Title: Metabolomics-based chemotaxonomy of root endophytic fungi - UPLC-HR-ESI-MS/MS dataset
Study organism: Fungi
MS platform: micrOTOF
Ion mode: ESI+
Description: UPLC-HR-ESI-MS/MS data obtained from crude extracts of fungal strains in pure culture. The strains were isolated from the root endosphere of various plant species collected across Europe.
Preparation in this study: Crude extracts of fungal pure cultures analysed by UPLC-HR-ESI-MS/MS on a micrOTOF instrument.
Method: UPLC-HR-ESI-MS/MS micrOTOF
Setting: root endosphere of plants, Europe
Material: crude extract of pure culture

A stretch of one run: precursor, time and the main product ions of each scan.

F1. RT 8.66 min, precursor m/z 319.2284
m/z:102.1223; I:100 / m/z:102.0774; I:87 / m/z:160.0092; I:81 / m/z:103.1260; I:64 / m/z:106.0814; I:52 /
m/z:131.0896; I:48 / m/z:161.0876; I:39 / m/z:150.9738; I:30

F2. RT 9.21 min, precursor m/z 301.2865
m/z:298.3240; I:100 / m/z:149.0292; I:78 / m/z:107.0714; I:51 / m/z:137.0086; I:14 / m/z:102.0453; I:13 /
m/z:173.1965; I:5 / m/z:181.2193; I:5

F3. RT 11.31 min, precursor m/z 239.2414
m/z:102.1287; I:100 / m/z:102.1223; I:94 / m/z:95.0791; I:92 / m/z:95.0729; I:81 / m/z:95.0853; I:61 /
m/z:95.0668; I:50 / m/z:102.1352; I:50 / m/z:102.1159; I:38 / m/z:95.0606; I:24 / m/z:95.0915; I:22 /
m/z:102.1416; I:20

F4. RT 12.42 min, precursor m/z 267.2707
m/z:95.0853; I:100 / m/z:95.0915; I:95 / m/z:170.0018; I:77 / m/z:170.0101; I:58 / m/z:169.9936; I:51 /
m/z:95.0791; I:47 / m/z:95.0977; I:45 / m/z:170.0184; I:22 / m/z:95.1039; I:21 / m/z:169.9853; I:14 /
m/z:95.1101; I:13 / m/z:170.0267; I:13
